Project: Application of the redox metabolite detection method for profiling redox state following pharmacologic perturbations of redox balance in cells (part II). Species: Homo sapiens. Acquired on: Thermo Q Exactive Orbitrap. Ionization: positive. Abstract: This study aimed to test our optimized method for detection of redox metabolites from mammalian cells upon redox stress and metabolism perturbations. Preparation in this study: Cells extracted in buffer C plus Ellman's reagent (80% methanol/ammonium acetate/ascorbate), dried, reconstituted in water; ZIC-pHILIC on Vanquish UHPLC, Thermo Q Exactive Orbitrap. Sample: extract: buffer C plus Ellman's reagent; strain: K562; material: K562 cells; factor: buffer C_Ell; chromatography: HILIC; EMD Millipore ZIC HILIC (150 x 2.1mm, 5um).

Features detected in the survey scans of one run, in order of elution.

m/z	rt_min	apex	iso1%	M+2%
90.091	6.68	2.6e5	-	-
217.068	6.68	1.3e5	-	-
162.112	6.68	1.3e5	-	-
245.076	6.68	1.3e5	-	-
74.024	6.68	1.1e5	-	-
160.097	6.68	7.9e4	-	-
74.060	6.68	7.5e4	-	-
217.154	6.68	7.3e4	-	-
184.072	6.68	6.3e4	-	-
283.032	6.68	5.0e4	-	-
160.017	6.71	9.8e5	-	-
102.128	6.71	3.0e5	-	-
340.267	6.71	1.6e5	-	-
213.084	6.71	1.4e5	-	-
198.123	6.71	1.3e5	-	-
83.060	6.71	1.1e5	-	-
214.118	6.71	9.0e4	-	-
111.055	6.71	7.7e4	-	-
261.242	6.71	5.7e4	-	-
261.144	6.75	7.0e5	11	-
165.066	6.75	4.4e5	-	-
295.128	6.75	2.1e5	-	-
194.102	6.75	1.7e5	-	-
146.980	6.75	1.6e5	-	-
190.071	6.75	1.4e5	-	-
285.199	6.75	1.1e5	-	-
283.126	6.75	8.8e4	-	-
195.996	6.75	6.0e4	-	-
128.953	6.75	5.9e4	-	-
212.084	6.75	5.1e4	-	-
339.263	6.82	7.0e5	-	-
194.067	6.82	1.5e5	-	-
159.117	6.82	1.0e5	-	-
226.012	6.82	8.8e4	-	-
150.112	6.82	8.6e4	-	-
280.149	6.82	8.4e4	-	-
170.083	6.82	7.4e4	-	-
677.241	6.82	7.4e4	-	-
238.180	6.82	5.8e4	-	-
336.325	6.82	5.4e4	-	-
124.100	6.86	1.1e6	-	-
204.030	6.86	4.7e5	-	-
144.102	6.86	1.9e5	-	-
339.344	6.86	1.7e5	-	-
216.049	6.86	1.4e5	-	-
191.164	6.86	1.3e5	-	-
177.113	6.86	1.0e5	-	-
283.117	6.86	7.1e4	-	-
235.092	6.86	6.9e4	-	-
158.027	6.86	6.9e4	-	-
218.138	6.86	6.7e4	-	-
242.158	6.86	6.2e4	-	-
158.117	6.86	5.7e4	-	-
240.109	6.86	5.5e4	-	-
257.074	6.89	7.4e5	9	-
204.086	6.89	4.4e5	-	-
356.217	6.89	4.2e5	25	-
118.090	6.89	3.4e5	-	-
273.048	6.89	2.5e5	-	-
118.090	6.89	2.3e5	-	-
186.076	6.89	1.9e5	-	-
440.942	6.89	1.7e5	-	-
352.170	6.89	1.5e5	-	-
357.176	6.89	1.1e5	-	-
146.027	6.89	1.0e5	-	-
703.572	6.89	1.0e5	-	-
222.108	6.89	9.1e4	-	-
176.037	6.89	8.8e4	-	-
170.085	6.89	8.5e4	-	-
205.086	6.89	8.2e4	-	-
438.378	6.89	7.9e4	-	-
400.243	6.89	7.8e4	-	-
252.086	6.89	7.4e4	-	-
244.129	6.89	7.3e4	-	-
250.188	6.89	7.2e4	-	-
228.122	6.89	6.8e4	-	-
216.097	6.89	6.8e4	-	-
193.133	6.89	6.4e4	-	-
747.606	6.89	6.3e4	-	-
144.987	6.89	6.3e4	-	-
654.950	6.89	5.6e4	-	-
194.048	6.93	6.9e5	6	-
73.084	6.93	5.5e5	-	-
77.091	6.93	4.6e5	-	-
162.050	6.93	3.9e5	-	-
288.202	6.93	2.6e5	-	-
216.030	6.93	2.2e5	-	-
411.285	6.93	1.9e5	-	-
119.083	6.93	1.7e5	-	-
309.128	6.93	1.6e5	-	-
314.138	6.93	1.4e5	-	-
155.081	6.93	1.2e5	-	-
226.025	6.93	1.2e5	-	-
238.086	6.93	9.1e4	-	-
154.086	6.93	8.8e4	-	-
706.535	6.93	7.1e4	-	-
170.086	6.93	6.9e4	-	-
244.117	6.93	6.9e4	-	-
353.120	6.93	6.4e4	-	-
267.122	6.93	5.6e4	-	-
538.162	6.93	5.4e4	-	-
244.094	6.97	4.5e5	-	-
175.022	6.97	2.5e5	-	-
217.082	6.97	2.3e5	-	-
146.081	6.97	1.4e5	-	-
278.123	6.97	1.4e5	-	-
214.099	6.97	1.2e5	-	-
183.078	6.97	1.2e5	-	-
208.169	6.97	1.1e5	-	-
266.076	6.97	9.6e4	-	-
198.128	6.97	9.0e4	-	-
376.059	6.97	8.7e4	-	-
239.100	6.97	8.4e4	-	-
233.046	6.97	7.4e4	-	-
100.076	6.97	6.6e4	-	-
301.110	6.97	6.1e4	-	-
500.296	6.97	5.6e4	-	-
213.094	6.97	5.4e4	-	-
193.143	6.97	5.2e4	-	-
299.118	7.00	1.0e6	7	-
118.091	7.00	2.1e5	-	-
153.041	7.00	1.9e5	-	-
172.096	7.00	1.4e5	-	-
294.054	7.00	9.6e4	-	-
197.004	7.00	9.6e4	-	-
172.152	7.00	9.5e4	-	-
101.107	7.00	8.2e4	-	-
145.097	7.00	8.1e4	-	-
277.136	7.00	7.4e4	-	-
163.075	7.00	7.2e4	-	-
248.016	7.00	7.1e4	-	-
174.076	7.00	6.6e4	-	-
243.965	7.00	6.2e4	-	-
218.121	7.00	5.5e4	-	-
149.117	7.00	5.4e4	-	-
127.050	7.04	5.8e5	-	-
174.998	7.04	3.8e5	-	-
175.071	7.04	2.1e5	-	-
158.045	7.04	1.4e5	-	-
237.108	7.04	1.3e5	-	-
403.229	7.04	1.1e5	-	-
123.040	7.04	9.6e4	-	-
315.092	7.04	6.9e4	-	-
283.126	7.04	5.5e4	-	-
358.294	7.04	5.4e4	-	-
170.117	7.08	3.5e5	-	-
120.065	7.08	3.4e5	-	-
448.363	7.08	1.6e5	-	-
664.460	7.08	9.5e4	-	-
399.249	7.08	7.5e4	-	-
130.142	7.08	7.3e4	-	-
444.331	7.08	5.9e4	-	-
217.118	7.11	6.6e5	-	-
335.032	7.11	1.2e5	-	-
221.092	7.11	1.0e5	-	-
212.106	7.11	9.1e4	-	-
482.404	7.11	7.6e4	-	-
415.210	7.11	6.5e4	-	-
152.047	7.15	7.3e5	-	-
310.175	7.15	5.4e5	-	-
245.149	7.15	5.0e5	-	-
199.180	7.15	4.8e5	-	-
213.059	7.15	4.6e5	-	-
270.144	7.15	3.1e5	-	-
187.126	7.15	2.7e5	-	-
297.079	7.15	2.6e5	-	-
451.006	7.15	2.3e5	-	-
122.096	7.15	2.2e5	-	-
143.081	7.15	2.0e5	-	-
163.133	7.15	2.0e5	-	-
257.124	7.15	1.6e5	-	-
125.071	7.15	1.6e5	-	-
119.085	7.15	1.5e5	-	-
203.223	7.15	1.4e5	-	-
225.084	7.15	1.2e5	-	-
305.120	7.15	1.1e5	-	-
537.165	7.15	1.0e5	-	-
532.384	7.15	9.8e4	-	-
116.103	7.18	1.0e6	-	-
352.060	7.18	4.7e5	-	-
154.026	7.18	3.1e5	-	-
356.279	7.18	2.6e5	-	-
787.164	7.18	2.6e5	-	-
448.990	7.18	2.3e5	-	-
152.082	7.18	2.1e5	-	-
374.042	7.18	1.8e5	-	-
448.085	7.18	1.6e5	-	-
501.389	7.18	1.5e5	-	-
328.161	7.18	1.3e5	-	-
188.175	7.18	1.2e5	-	-
97.991	7.18	1.2e5	-	-
371.121	7.18	1.1e5	-	-
378.996	7.18	9.1e4	-	-
368.166	7.22	9.8e5	-	-
384.143	7.22	8.8e5	-	-
192.074	7.22	7.6e5	-	-
116.056	7.22	6.1e5	-	-
499.207	7.22	3.9e5	-	-
354.201	7.22	3.2e5	-	-
162.998	7.22	2.8e5	-	-
